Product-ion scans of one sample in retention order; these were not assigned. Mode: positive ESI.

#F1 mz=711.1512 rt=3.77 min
176.1643 / 11; 183.1003 / 17; 198.0606 / 23; 214.1109 / 15; 261.0300 / 31; 273.0887 / 13; 274.0996 / 10; 286.1121 / 21; 294.1107 / 10; 295.1403 / 10; 300.0070 / 13; 310.1447 / 16; 335.1015 / 11; 349.3696 / 22; 355.0626 / 39; 356.0568 / 18; 357.0890 / 100; 358.0864 / 20; 359.0175 / 17; 359.0854 / 27; 374.1399 / 9; 374.1670 / 11; 412.1957 / 11; 453.2492 / 15; 518.1177 / 11; 551.0689 / 11; 551.6303 / 19; 564.3168 / 16; 569.2194 / 12; 624.6564 / 31; 637.6734 / 28; 642.3134 / 16; 649.3135 / 12; 666.2397 / 10; 695.0146 / 7; 706.3403 / 13

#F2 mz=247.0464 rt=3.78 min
117.0928 / 27; 119.9202 / 75; 121.9155 / 28; 132.9459 / 37; 147.0166 / 36; 149.9724 / 23; 158.9935 / 26; 159.1184 / 30; 162.0754 / 26; 168.0019 / 25; 177.0047 / 33; 180.0630 / 16; 181.0087 / 31; 181.0682 / 19; 184.0484 / 22; 186.0143 / 46; 197.0116 / 30; 206.0105 / 11; 211.0943 / 14; 224.0234 / 24; 224.0394 / 35; 227.9339 / 21; 229.9434 / 20; 232.9737 / 20; 233.0285 / 100; 234.0001 / 47; 236.0304 / 36; 236.9472 / 37; 244.0176 / 49; 245.0171 / 35; 245.0993 / 23; 245.1211 / 18; 247.0490 / 32

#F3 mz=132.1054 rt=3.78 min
86.0961 / 65; 113.9613 / 10; 118.0538 / 14; 132.1054 / 100

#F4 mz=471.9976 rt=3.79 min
111.0745 / 32; 133.0694 / 31; 136.0778 / 26; 203.8727 / 23; 214.0737 / 28; 215.0955 / 31; 237.1420 / 26; 244.0889 / 24; 255.0459 / 21; 255.0851 / 15; 257.0983 / 14; 264.1394 / 25; 287.1227 / 22; 318.0199 / 21; 340.1487 / 25; 342.9911 / 16; 349.0146 / 15; 350.0096 / 17; 352.1717 / 24; 353.9361 / 21; 361.0560 / 26; 362.0190 / 17; 373.9803 / 19; 374.0156 / 22; 390.0474 / 36; 392.0241 / 21; 393.0568 / 22; 413.0184 / 21; 425.9647 / 19; 429.0429 / 20; 441.0090 / 17; 446.9967 / 30; 465.4756 / 22; 470.0037 / 54; 470.0856 / 24; 471.9968 / 100

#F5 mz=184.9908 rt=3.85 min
112.0748 / 24; 114.9604 / 53; 117.9800 / 29; 124.0833 / 30; 132.9675 / 44; 133.0667 / 21; 133.9773 / 33; 140.9925 / 13; 143.9624 / 59; 161.9715 / 100; 162.9767 / 34; 163.1125 / 24; 167.1391 / 22; 179.9807 / 48; 181.1237 / 24

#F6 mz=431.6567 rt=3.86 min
97.1013 / 27; 114.0326 / 4; 117.0670 / 4; 140.0697 / 24; 158.0787 / 16; 160.0473 / 100; 160.9121 / 28; 183.1060 / 18; 202.1059 / 29; 213.1587 / 33; 217.0582 / 44; 274.8910 / 21; 297.1221 / 24; 335.1154 / 13; 339.7356 / 24; 342.7168 / 16

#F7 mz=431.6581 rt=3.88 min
101.0407 / 5; 114.0451 / 5; 123.1182 / 12; 140.0594 / 11; 160.0438 / 100; 161.0451 / 13; 162.0495 / 11; 164.1044 / 12; 176.0673 / 11; 176.0862 / 10; 179.0814 / 14; 202.1107 / 13; 203.0390 / 5; 217.0710 / 20; 220.0574 / 11; 226.1716 / 9; 274.8286 / 10; 279.0962 / 10; 284.1124 / 10; 317.0930 / 10; 317.1180 / 4; 318.7545 / 11; 335.0978 / 15; 335.2680 / 5; 336.1159 / 9; 336.6604 / 5; 340.9612 / 4; 351.1469 / 9; 372.2077 / 11; 386.2295 / 18; 399.7811 / 6; 405.8431 / 5; 429.2252 / 13; 430.0565 / 5

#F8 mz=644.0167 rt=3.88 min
182.1115 / 11; 360.0984 / 12; 367.1618 / 7; 386.7659 / 21; 406.9683 / 14; 417.1617 / 12; 423.7542 / 3; 428.6837 / 14; 467.0167 / 9; 509.6221 / 11; 531.9572 / 13; 567.3647 / 14; 597.5855 / 10; 613.3324 / 9; 629.6777 / 12; 644.0098 / 100

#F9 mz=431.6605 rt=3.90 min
100.0356 / 12; 101.0203 / 16; 114.0409 / 26; 120.0801 / 6; 140.0743 / 17; 141.0520 / 13; 159.0883 / 9; 160.0445 / 100; 161.0475 / 31; 162.9099 / 3; 165.0908 / 13; 171.0658 / 13; 179.0765 / 21; 217.0655 / 15; 218.9911 / 6; 220.0437 / 30; 220.0751 / 6; 222.0358 / 18; 227.0569 / 13; 248.0991 / 17; 258.1741 / 7; 314.0374 / 16; 315.1708 / 13; 326.2024 / 10; 335.1104 / 44; 351.8274 / 8; 363.7295 / 11; 380.7318 / 14; 393.8520 / 22; 407.7439 / 8; 412.2849 / 10

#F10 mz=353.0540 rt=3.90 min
152.9949 / 9; 165.9817 / 11; 185.0733 / 8; 192.0535 / 8; 202.1072 / 7; 203.1079 / 5; 205.9634 / 9; 218.0741 / 9; 223.1075 / 10; 247.7564 / 2; 255.0775 / 10; 261.0309 / 14; 271.0807 / 19; 272.0846 / 13; 273.0896 / 12; 287.0654 / 10; 289.0980 / 11; 299.7832 / 8; 310.1327 / 8; 325.8343 / 7; 335.0752 / 5; 337.0062 / 7; 351.2101 / 8; 353.0503 / 100

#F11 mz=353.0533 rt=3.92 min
167.9942 / 30; 174.0608 / 36; 197.0652 / 100; 217.0692 / 20; 253.1250 / 32; 255.0881 / 28; 257.0933 / 31; 261.0241 / 54; 268.1328 / 36; 271.0738 / 97; 272.0836 / 27; 273.0815 / 59; 274.1012 / 28; 289.0695 / 38; 305.8519 / 30; 309.1260 / 36; 320.3542 / 32; 330.8214 / 32; 334.8728 / 24; 335.1041 / 36; 347.9012 / 25; 351.1802 / 34; 351.2153 / 34

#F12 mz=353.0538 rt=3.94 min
84.9619 / 5; 146.1184 / 4; 160.0451 / 5; 167.9530 / 2; 176.0928 / 6; 192.0587 / 5; 242.0755 / 7; 255.0813 / 2; 261.0258 / 5; 271.0739 / 28; 272.0754 / 7; 273.0970 / 14; 276.0005 / 5; 291.0338 / 6; 306.1714 / 7; 309.1271 / 4; 310.1327 / 11; 313.0589 / 2; 327.1058 / 1; 329.1624 / 3; 330.8223 / 3; 351.1287 / 3; 351.2701 / 3; 353.0491 / 100

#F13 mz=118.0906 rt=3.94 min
91.0584 / 100

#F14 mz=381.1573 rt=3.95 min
130.0874 / 24; 136.9352 / 25; 160.0455 / 27; 174.0599 / 100; 203.0743 / 16; 203.0971 / 38; 208.0948 / 35; 214.0619 / 25; 217.1032 / 30; 218.0293 / 19; 220.0446 / 6; 231.0801 / 41; 234.0564 / 24; 244.9343 / 21; 245.0245 / 24; 251.0480 / 19; 263.1212 / 24; 278.1131 / 18; 297.1238 / 24; 299.7625 / 12; 329.1644 / 14; 332.4126 / 22; 335.1602 / 21; 349.1221 / 58; 349.1489 / 31; 349.2297 / 25; 350.1280 / 27; 351.1295 / 14; 364.1947 / 12; 379.1757 / 19

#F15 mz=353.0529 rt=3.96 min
160.0456 / 14; 174.0667 / 19; 199.0558 / 6; 202.8668 / 7; 212.1666 / 4; 217.0701 / 7; 218.0640 / 8; 233.9041 / 2; 235.1755 / 7; 242.9139 / 8; 253.1494 / 7; 255.0798 / 14; 261.0190 / 26; 271.0757 / 20; 272.0755 / 16; 273.0880 / 5; 275.1019 / 9; 286.1385 / 7; 289.0880 / 16; 307.8036 / 12; 310.1355 / 7; 317.2075 / 8; 318.8331 / 7; 324.2101 / 10; 335.1203 / 8; 337.1658 / 7; 353.0492 / 100

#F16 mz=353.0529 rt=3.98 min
160.0409 / 11; 189.1648 / 14; 195.1189 / 3; 202.1098 / 11; 203.0508 / 11; 251.9050 / 9; 261.0154 / 23; 271.0706 / 34; 272.0814 / 27; 273.0923 / 17; 289.0833 / 10; 307.1766 / 10; 309.1272 / 7; 329.2527 / 4; 329.9619 / 6; 333.1974 / 10; 333.8275 / 8; 335.1061 / 10; 351.2059 / 8; 353.0521 / 100

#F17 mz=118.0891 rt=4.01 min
116.0217 / 26; 118.0877 / 100

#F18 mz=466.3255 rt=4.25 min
168.1047 / 13; 175.1128 / 9; 185.1353 / 11; 189.1243 / 11; 200.1551 / 12; 209.1284 / 11; 211.1538 / 9; 213.1604 / 19; 214.1625 / 13; 227.1300 / 8; 228.1457 / 11; 239.1731 / 13; 240.1859 / 10; 243.1719 / 14; 298.1889 / 12; 309.2658 / 4; 316.1905 / 5; 319.2329 / 12; 319.2678 / 12; 320.2294 / 8; 337.2473 / 51; 338.2722 / 26; 412.2793 / 100; 413.2774 / 54; 414.7448 / 9; 429.4964 / 4; 430.2975 / 96; 431.3028 / 19; 432.3220 / 13; 448.2602 / 8; 448.3102 / 76; 449.3082 / 26; 450.2987 / 10; 451.1485 / 5; 451.7395 / 12; 464.7599 / 7

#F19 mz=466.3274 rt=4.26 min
158.0737 / 33; 171.1197 / 17; 183.1128 / 21; 201.1682 / 6; 202.1624 / 21; 223.1408 / 15; 227.1526 / 29; 228.1395 / 14; 229.1638 / 21; 239.1859 / 21; 257.7801 / 16; 267.0839 / 20; 278.1734 / 20; 281.1859 / 16; 304.1654 / 10; 319.2538 / 9; 320.2297 / 22; 320.6950 / 7; 337.2490 / 25; 338.2220 / 15; 338.2879 / 21; 350.6866 / 9; 355.2911 / 13; 397.9297 / 9; 412.1732 / 14; 412.2705 / 94; 413.2227 / 14; 413.2684 / 23; 430.2472 / 34; 430.2835 / 100; 431.2573 / 15; 431.2899 / 27; 431.3330 / 25; 432.2900 / 20; 432.3198 / 19; 448.3215 / 43

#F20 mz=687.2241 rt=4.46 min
121.0798 / 16; 159.0775 / 19; 160.0451 / 25; 176.0497 / 21; 176.0677 / 35; 189.8592 / 17; 217.0660 / 60; 218.0780 / 19; 219.0630 / 15; 223.1801 / 14; 234.1273 / 16; 241.1287 / 18; 263.1203 / 15; 282.1184 / 14; 309.1241 / 40; 310.0005 / 16; 325.0984 / 16; 325.2183 / 16; 335.1050 / 20; 338.0383 / 19; 350.1900 / 14; 353.0516 / 16; 353.1145 / 100; 355.1062 / 17; 356.1270 / 18; 364.1589 / 17; 367.1692 / 19; 394.2321 / 24; 412.3173 / 18; 490.7303 / 19; 510.1563 / 19; 600.2848 / 17; 618.7479 / 17; 643.3472 / 15; 660.6068 / 26; 661.6779 / 16

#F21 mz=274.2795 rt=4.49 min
185.0216 / 32; 217.1049 / 45; 218.0766 / 36; 226.0839 / 73; 242.0817 / 26; 244.0912 / 25; 245.0909 / 27; 255.0726 / 40; 256.0759 / 14; 256.2672 / 27; 257.2650 / 63; 258.0627 / 15; 272.0860 / 100

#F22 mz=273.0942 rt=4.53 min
218.0650 / 92; 218.8497 / 79; 226.0830 / 96; 245.1074 / 54; 255.0533 / 77; 257.2652 / 100

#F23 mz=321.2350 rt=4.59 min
133.0720 / 12; 171.1412 / 100; 172.1421 / 7; 195.1324 / 11; 253.8404 / 5; 278.8969 / 9

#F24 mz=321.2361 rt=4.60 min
171.1376 / 100; 172.1447 / 14; 174.9561 / 4; 183.1386 / 4; 195.1260 / 5; 288.8851 / 5; 301.2214 / 6

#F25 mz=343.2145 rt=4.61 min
251.0033 / 22; 279.8545 / 91; 308.8199 / 100; 324.1865 / 30; 325.2589 / 59; 326.6556 / 24; 326.7816 / 75; 327.9530 / 19

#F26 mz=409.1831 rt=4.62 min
114.0391 / 12; 116.0681 / 18; 160.0402 / 44; 176.0773 / 16; 185.0728 / 15; 189.0719 / 18; 217.0633 / 55; 237.1686 / 8; 250.1446 / 40; 261.8017 / 15; 274.1155 / 19; 301.1188 / 15; 317.1030 / 11; 329.8552 / 4; 335.1010 / 16; 336.1083 / 20; 349.2061 / 12; 392.6964 / 11; 409.1832 / 100

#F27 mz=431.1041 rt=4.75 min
133.0607 / 20; 149.1330 / 17; 162.1358 / 13; 181.0629 / 12; 187.1533 / 16; 189.1671 / 14; 203.1394 / 6; 213.1690 / 25; 224.1347 / 19; 230.0359 / 23; 238.1466 / 11; 255.0709 / 23; 264.1468 / 18; 273.0949 / 63; 274.1013 / 37; 275.1046 / 15; 282.8338 / 8; 328.3956 / 15; 339.2712 / 4; 350.8375 / 20; 351.9016 / 13; 413.1609 / 20; 414.2944 / 62; 415.3344 / 29; 431.0983 / 100

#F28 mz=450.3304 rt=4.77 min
131.0873 / 6; 161.1328 / 6; 175.1589 / 10; 177.1213 / 5; 189.1226 / 5; 201.1583 / 11; 215.1885 / 7; 226.1370 / 7; 229.1957 / 5; 231.8107 / 4; 255.2055 / 8; 257.2234 / 7; 264.1541 / 6; 266.1747 / 5; 290.9210 / 5; 311.2735 / 4; 318.2086 / 5; 321.2477 / 11; 339.2277 / 7; 339.2672 / 16; 339.2976 / 8; 340.2638 / 12; 386.7106 / 4; 404.3592 / 7; 413.8055 / 4; 414.2463 / 9; 414.2994 / 100; 415.3004 / 34; 416.3086 / 17; 417.3183 / 4; 432.3145 / 51; 433.2969 / 11; 433.7616 / 7; 434.2558 / 4; 434.3046 / 8; 434.3331 / 6

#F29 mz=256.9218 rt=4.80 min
84.0514 / 35; 129.8573 / 21; 193.8699 / 11; 212.8788 / 17; 215.8848 / 19; 220.8701 / 21; 226.8737 / 19; 233.8999 / 100; 248.9022 / 11; 251.9104 / 40; 255.1926 / 14

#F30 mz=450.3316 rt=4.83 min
109.1047 / 5; 147.1187 / 5; 158.0821 / 5; 163.1525 / 4; 181.1028 / 4; 191.1456 / 3; 195.1087 / 3; 197.1277 / 3; 203.1500 / 3; 214.1712 / 4; 225.1603 / 4; 229.1677 / 4; 252.1583 / 4; 280.1353 / 3; 280.2007 / 4; 302.0229 / 3; 304.1935 / 5; 311.2429 / 5; 339.2658 / 6; 340.2703 / 9; 414.2989 / 100; 415.3007 / 42; 419.1165 / 4; 420.9230 / 4; 432.3085 / 26; 433.3095 / 9; 433.3499 / 4

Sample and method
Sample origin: Homo sapiens
MS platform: maXis
Study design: Cultures of human cells and their media were analysed by LC-MS on a maXis instrument.
Preparation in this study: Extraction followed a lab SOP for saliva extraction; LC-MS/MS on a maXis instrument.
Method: maXis
Material: cell culture
Data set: Human cell cultures
Keywords: cell cultures, media
MassIVE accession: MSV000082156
